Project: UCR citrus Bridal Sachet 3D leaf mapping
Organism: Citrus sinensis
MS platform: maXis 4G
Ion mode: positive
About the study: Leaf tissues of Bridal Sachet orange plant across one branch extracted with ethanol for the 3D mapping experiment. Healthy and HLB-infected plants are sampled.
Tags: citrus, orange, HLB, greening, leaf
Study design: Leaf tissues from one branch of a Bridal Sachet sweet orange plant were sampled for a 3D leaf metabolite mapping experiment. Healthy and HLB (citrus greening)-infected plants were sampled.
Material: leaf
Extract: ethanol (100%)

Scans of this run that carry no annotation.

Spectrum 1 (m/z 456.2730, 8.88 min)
mz <- c(456.272, 445.280, 133.086, 453.773, 354.860, 121.068, 277.216, 451.229, 271.180, 165.086, 453.294, 419.236, 453.279, 389.224, 122.059, 315.185, 177.102, 349.182, 411.853, 287.137, 351.686, 362.236, 368.176, 257.136, 389.715, 437.343, 80.050, 144.074)
i <- c(100, 48, 40, 36, 22, 21, 17, 16, 15, 15, 15, 14, 14, 13, 12, 12, 12, 12, 12, 11, 11, 11, 11, 11, 11, 11, 10, 10)

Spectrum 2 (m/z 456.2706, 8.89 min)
mz <- c(456.271, 121.063, 221.139, 112.995, 187.905, 282.172, 135.081, 290.964, 165.088, 453.759, 166.086, 197.078, 276.162, 445.789, 255.082, 308.912, 323.931, 330.129, 133.083, 454.293, 235.102, 277.218, 326.819, 398.940, 229.106, 261.136, 408.263, 292.148)
i <- c(100, 14, 11, 9, 9, 8, 7, 7, 7, 7, 6, 6, 6, 6, 6, 6, 6, 6, 6, 6, 6, 5, 5, 5, 5, 5, 5, 5)

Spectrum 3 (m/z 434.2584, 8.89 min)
mz <- c(434.260, 431.750, 415.243, 432.287, 300.930, 222.975, 321.127, 431.259, 318.897, 133.083, 360.959, 432.243, 229.077, 156.993, 331.171, 408.888, 226.896, 358.912, 412.050, 121.061, 280.040, 233.186, 279.231, 350.891, 199.971, 331.033, 394.716, 403.234)
i <- c(100, 24, 19, 18, 18, 16, 16, 16, 14, 13, 13, 12, 12, 11, 11, 11, 10, 10, 10, 9, 9, 9, 9, 9, 8, 6, 6, 6)

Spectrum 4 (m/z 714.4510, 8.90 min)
mz <- c(714.452, 711.491, 710.487, 287.143, 259.113, 257.138, 185.081, 375.201, 331.173, 711.443, 712.511, 202.080, 277.218, 121.062, 641.351, 177.115, 227.137, 693.455, 288.156, 564.552, 712.906)
i <- c(100, 5, 3, 3, 2, 2, 2, 2, 2, 2, 2, 2, 2, 2, 2, 2, 2, 2, 1, 1, 1)

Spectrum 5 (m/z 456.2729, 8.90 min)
mz <- c(456.273, 254.143, 232.131, 453.260, 454.301, 166.090, 248.128, 413.016, 261.976, 133.084, 453.755, 142.092, 371.943, 276.154, 282.179, 87.040, 373.176, 452.479, 330.114, 177.105, 218.911, 234.202, 453.796, 134.091, 363.189, 421.221, 428.998, 317.168)
i <- c(100, 33, 18, 17, 15, 14, 13, 13, 12, 12, 12, 11, 11, 11, 11, 10, 10, 10, 10, 9, 9, 9, 9, 9, 9, 9, 9, 8)

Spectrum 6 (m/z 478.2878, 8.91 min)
mz <- c(478.285, 89.055, 475.268, 411.224, 475.773, 476.308, 210.101, 459.285, 133.083, 341.252, 166.088, 304.200, 346.398, 126.025, 199.132, 105.068, 167.015, 175.098, 356.209, 476.778, 451.236, 475.186, 233.135, 144.931, 314.786, 376.934, 419.320, 211.137)
i <- c(100, 28, 24, 19, 18, 17, 13, 12, 11, 11, 10, 10, 10, 10, 9, 9, 9, 9, 9, 8, 8, 8, 7, 7, 6, 6, 6, 6)

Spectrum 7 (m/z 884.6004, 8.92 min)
mz <- c(884.601, 233.195, 867.584, 277.214, 551.302, 121.075, 143.085, 216.923, 843.979, 770.470, 123.074, 172.042, 822.908, 90.060, 318.947, 629.424, 868.596, 237.146, 676.483, 397.208, 453.325, 133.075, 334.894, 362.866, 87.043, 256.294, 259.208, 427.178)
i <- c(100, 23, 16, 16, 10, 9, 9, 9, 8, 7, 7, 7, 7, 7, 7, 7, 7, 6, 6, 6, 6, 6, 6, 6, 6, 6, 6, 6)

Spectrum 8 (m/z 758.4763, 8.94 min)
mz <- c(758.472, 754.522, 331.172, 347.167, 755.528, 479.228, 755.459, 183.096, 391.185, 419.211, 713.424, 277.219, 199.088, 171.062, 708.928, 756.796, 233.172, 508.282, 155.071, 546.617, 546.843, 185.074, 200.099, 213.106, 223.128, 234.195, 431.133, 435.216)
i <- c(100, 6, 5, 5, 4, 4, 4, 4, 4, 4, 4, 4, 3, 3, 3, 3, 3, 3, 3, 3, 3, 2, 2, 2, 2, 2, 2, 2)

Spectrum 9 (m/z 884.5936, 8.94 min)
mz <- c(884.592, 233.193, 133.087, 277.219, 867.566, 87.047, 177.123, 119.042, 851.672, 353.222, 443.806, 870.558, 217.951, 502.219, 247.938, 285.073, 678.862, 335.218, 787.252, 131.063, 749.789, 781.793, 227.954, 639.873, 673.351, 858.585, 868.577, 441.271)
i <- c(100, 21, 18, 16, 12, 11, 11, 9, 9, 8, 8, 8, 7, 7, 7, 7, 7, 6, 6, 6, 6, 6, 6, 5, 5, 5, 5, 5)

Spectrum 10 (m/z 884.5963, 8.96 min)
mz <- c(884.593, 233.193, 321.243, 843.977, 233.224, 222.945, 586.905, 77.034, 412.999, 90.970, 165.082, 209.113, 277.175, 365.263, 867.564, 133.084, 439.230, 447.980, 868.562, 281.187, 553.294, 732.719, 736.428, 120.075, 177.109, 235.093, 446.659, 744.957)
i <- c(100, 13, 10, 10, 10, 10, 9, 8, 8, 8, 7, 7, 7, 7, 7, 6, 6, 6, 6, 6, 6, 6, 6, 6, 6, 6, 6, 6)

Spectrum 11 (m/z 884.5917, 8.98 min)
mz <- c(884.596, 277.219, 233.197, 867.566, 498.347, 826.860, 149.094, 462.761, 790.837, 233.169, 487.213, 87.039, 165.089, 868.570, 219.123, 659.262, 841.000, 131.067, 134.065, 162.095, 287.152, 685.158, 133.075, 392.937, 845.543, 867.524, 843.986, 236.139)
i <- c(100, 23, 22, 15, 14, 11, 10, 10, 10, 9, 9, 9, 9, 8, 8, 8, 8, 8, 8, 8, 8, 8, 7, 7, 7, 7, 7, 6)

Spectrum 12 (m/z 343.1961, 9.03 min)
mz <- c(343.198, 321.186, 315.994, 190.934, 168.070, 274.967, 221.082, 177.109, 133.049, 189.043, 251.077, 177.055, 297.823, 299.154, 341.247, 283.213, 285.022, 327.203, 318.851, 341.316)
i <- c(100, 24, 16, 14, 13, 12, 10, 10, 9, 9, 7, 7, 7, 7, 7, 6, 6, 6, 5, 5)

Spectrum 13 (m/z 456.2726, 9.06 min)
mz <- c(456.273, 89.054, 431.762, 389.220, 453.763, 315.175, 188.106, 415.206, 233.207, 292.160, 276.162, 163.078, 224.935, 321.245, 445.283, 165.096, 325.266, 327.089, 453.256, 119.048, 121.062, 305.132, 163.029, 454.277, 224.962, 453.830, 181.075, 245.119)
i <- c(100, 16, 14, 13, 13, 12, 11, 9, 9, 8, 8, 8, 8, 8, 8, 7, 7, 7, 7, 7, 7, 7, 7, 7, 6, 6, 6, 6)

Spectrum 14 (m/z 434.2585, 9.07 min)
mz <- c(434.258, 415.262, 133.086, 209.114, 367.219, 221.140, 239.030, 270.026, 431.751, 165.089, 264.147, 431.260, 271.049, 287.174, 431.777, 406.346, 177.108, 385.409, 432.741, 389.102, 136.923, 415.421, 432.242, 304.191, 121.029, 408.208, 259.204, 272.947)
i <- c(100, 14, 12, 10, 10, 8, 8, 8, 8, 7, 7, 7, 6, 6, 6, 6, 6, 6, 6, 6, 5, 5, 5, 5, 5, 5, 4, 4)

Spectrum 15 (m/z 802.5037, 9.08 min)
mz <- c(802.502, 798.552, 463.248, 89.062, 287.148, 244.114, 299.929, 772.347, 561.358, 257.162, 331.173, 464.263, 155.068, 247.113, 419.198, 260.115, 321.250, 400.209, 799.574, 552.310, 216.915, 507.281, 229.098, 435.266, 445.770, 745.987, 759.282, 431.173)
i <- c(100, 11, 7, 6, 5, 4, 4, 4, 4, 4, 4, 3, 3, 3, 3, 3, 3, 3, 3, 3, 3, 3, 3, 3, 3, 3, 3, 3)

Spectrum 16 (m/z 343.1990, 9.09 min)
mz <- c(343.200, 251.079, 86.056, 307.943, 126.035, 327.203, 178.945, 84.957, 133.091, 158.907, 205.090, 225.068, 251.959, 145.021, 269.079, 319.920, 341.222, 261.982, 89.057, 163.024, 207.058, 341.277, 322.128, 183.076)
i <- c(100, 16, 10, 10, 10, 9, 9, 9, 9, 9, 8, 8, 7, 7, 7, 7, 7, 7, 6, 5, 5, 5, 5, 4)

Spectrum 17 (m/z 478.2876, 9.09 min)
mz <- c(478.286, 451.234, 277.224, 177.109, 476.307, 348.724, 411.728, 210.117, 255.150, 146.095, 165.086, 375.194, 166.093, 209.991, 254.140, 90.060, 144.068, 117.092, 233.171, 475.279, 182.085, 217.099, 282.183, 347.161, 408.213, 475.768, 119.082, 474.882)
i <- c(100, 19, 15, 14, 14, 13, 13, 13, 12, 10, 10, 10, 10, 10, 10, 9, 8, 8, 8, 8, 7, 7, 7, 7, 7, 7, 7, 7)

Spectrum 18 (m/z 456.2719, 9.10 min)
mz <- c(456.267, 277.220, 188.104, 199.126, 133.080, 165.091, 453.779, 209.120, 407.205, 384.053, 431.030, 389.714, 80.048, 233.206, 265.162, 329.165, 434.531, 446.279, 163.111, 215.095, 232.137, 254.144, 259.211, 304.196, 212.133, 432.240, 441.292, 423.089)
i <- c(100, 30, 24, 23, 21, 16, 15, 15, 14, 14, 13, 13, 12, 11, 10, 10, 10, 10, 10, 10, 10, 10, 10, 10, 9, 9, 9, 9)

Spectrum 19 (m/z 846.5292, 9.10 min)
mz <- c(846.529, 808.005, 842.576, 843.582, 350.189, 829.858, 155.071, 308.984, 606.159, 347.158, 136.091, 739.093, 263.936, 613.653, 183.094, 507.278, 568.302, 288.146, 305.244, 641.809, 844.567, 843.538, 668.513, 150.941, 730.747, 173.004, 322.864, 465.204)
i <- c(100, 25, 19, 10, 8, 7, 7, 6, 6, 6, 6, 6, 5, 5, 5, 5, 5, 5, 5, 5, 5, 4, 4, 4, 4, 4, 4, 4)

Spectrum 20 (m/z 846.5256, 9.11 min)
mz <- c(846.530, 842.572, 843.564, 507.275, 808.009, 843.485, 757.411, 693.994, 795.028, 329.049, 696.554, 585.699, 630.764, 257.142, 582.949, 713.441, 837.565, 551.274, 623.019, 651.290, 704.774, 712.719, 315.194, 809.003, 844.585, 227.121, 317.199, 736.913)
i <- c(100, 22, 12, 12, 7, 6, 6, 6, 6, 5, 5, 4, 4, 4, 4, 4, 4, 4, 4, 4, 4, 4, 3, 3, 3, 3, 3, 3)

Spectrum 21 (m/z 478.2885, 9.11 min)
mz <- c(478.283, 475.780, 133.083, 188.107, 407.228, 411.229, 165.089, 468.780, 113.127, 415.861, 89.053, 210.126, 458.323, 209.101, 424.214, 282.184, 471.078, 465.979, 344.799, 158.938, 237.890, 439.715, 194.933, 305.192, 345.268, 451.189, 346.006, 419.233)
i <- c(100, 39, 33, 19, 17, 17, 17, 16, 14, 14, 13, 13, 13, 12, 12, 12, 12, 12, 11, 11, 11, 11, 10, 10, 10, 10, 9, 9)

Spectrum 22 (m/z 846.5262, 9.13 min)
mz <- c(846.526, 842.573, 843.565, 807.994, 757.405, 842.647, 234.200, 270.938, 233.070, 331.182, 476.208, 675.975, 676.981, 185.081, 432.936, 273.132, 568.867, 652.783, 183.956, 232.089, 233.193, 242.917, 523.924, 147.074, 290.146, 368.023, 842.807, 844.620)
i <- c(100, 19, 13, 11, 7, 7, 6, 6, 5, 5, 5, 5, 5, 5, 5, 5, 5, 5, 5, 5, 5, 5, 5, 4, 4, 4, 4, 4)

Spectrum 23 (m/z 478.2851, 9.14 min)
mz <- c(478.284, 467.305, 89.055, 232.130, 282.182, 248.140, 177.109, 459.273, 144.074, 210.115, 133.084, 142.954, 188.104, 475.780, 83.074, 133.998, 326.193, 476.334, 233.189, 254.151, 203.106, 437.238, 135.083, 165.091, 113.132, 236.886, 148.078, 230.880)
i <- c(100, 60, 42, 35, 34, 34, 32, 32, 28, 25, 25, 22, 22, 22, 21, 21, 20, 20, 19, 18, 17, 17, 17, 17, 16, 16, 15, 15)

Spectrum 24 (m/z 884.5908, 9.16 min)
mz <- c(884.592, 277.217, 233.190, 419.086, 480.754, 535.336, 740.262, 165.087, 381.223, 133.079, 209.118, 558.772, 635.208, 835.504, 868.637, 173.001, 766.327, 284.032, 147.080, 317.913, 751.975, 226.952, 421.225, 638.722, 867.557, 259.190, 312.883, 371.234)
i <- c(100, 14, 10, 7, 7, 7, 6, 6, 5, 5, 5, 5, 5, 5, 5, 4, 4, 4, 4, 4, 4, 4, 4, 4, 4, 4, 3, 3)

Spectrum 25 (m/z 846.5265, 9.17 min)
mz <- c(846.529, 808.008, 842.585, 842.542, 211.978, 843.572, 508.872, 595.332, 299.923, 501.151, 766.397, 89.059, 809.008, 259.038, 259.102, 676.051, 481.419, 752.269, 264.930, 348.958, 273.132, 524.285, 552.323, 561.974, 599.017, 665.387, 82.943, 525.934)
i <- c(100, 22, 10, 7, 5, 5, 5, 5, 5, 4, 4, 4, 4, 4, 4, 4, 4, 4, 4, 4, 4, 4, 4, 4, 4, 4, 3, 3)

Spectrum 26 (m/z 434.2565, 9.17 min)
mz <- c(434.261, 431.749, 415.286, 89.056, 363.161, 432.296, 432.724, 285.098, 304.197, 271.191, 240.109, 296.989, 277.099, 285.180, 409.735, 131.068, 251.080, 363.078, 427.829, 416.266, 263.126, 272.158, 415.252, 131.045, 167.006, 298.881, 133.085, 171.062)
i <- c(100, 31, 17, 14, 14, 13, 13, 13, 12, 11, 11, 11, 11, 11, 11, 10, 10, 10, 10, 9, 9, 9, 9, 8, 8, 8, 8, 8)

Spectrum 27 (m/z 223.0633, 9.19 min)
mz <- c(223.064, 209.020, 155.974, 172.990, 197.978, 167.021, 119.949, 141.981, 201.968, 149.010, 200.885, 188.971, 200.972)
i <- c(100, 31, 23, 19, 19, 16, 15, 15, 14, 13, 12, 10, 10)

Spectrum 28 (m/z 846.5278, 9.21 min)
mz <- c(846.529, 842.588, 808.012, 663.835, 352.932, 286.025, 592.832, 691.164, 841.567, 227.114, 157.033, 199.094, 261.127, 133.087, 277.208, 810.299, 169.083, 287.141, 384.919, 388.797, 773.433, 248.921, 259.173, 611.369, 843.527, 843.696, 550.842, 595.325)
i <- c(100, 20, 17, 6, 6, 5, 5, 5, 5, 4, 4, 4, 4, 4, 4, 4, 4, 4, 4, 4, 4, 4, 4, 4, 4, 4, 4, 4)

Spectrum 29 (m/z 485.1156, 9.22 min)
mz <- c(485.116, 471.335, 359.199, 133.083, 121.063, 472.341, 277.216, 165.085, 89.055, 453.267, 150.068, 177.116, 343.210, 191.106, 223.073, 475.787, 156.090, 233.183, 476.278, 121.044, 233.210, 287.014, 483.320, 226.042, 230.155, 149.137, 237.136, 285.038)
i <- c(100, 50, 14, 12, 12, 11, 10, 9, 9, 9, 6, 6, 5, 5, 4, 4, 4, 4, 4, 4, 4, 4, 4, 4, 4, 4, 4, 4)

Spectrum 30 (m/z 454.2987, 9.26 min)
mz <- c(133.083, 445.289, 389.219, 451.301, 452.306, 232.130, 155.098, 373.216, 271.153, 451.324, 210.117, 121.067, 233.190, 304.698, 321.223, 277.211, 389.728, 443.318, 314.662, 407.210, 374.058, 163.114, 89.055, 413.120, 131.070, 320.067, 451.776, 380.861)
i <- c(100, 84, 68, 61, 60, 59, 53, 52, 51, 48, 45, 44, 44, 43, 43, 41, 41, 41, 40, 40, 37, 36, 32, 32, 31, 28, 27, 25)
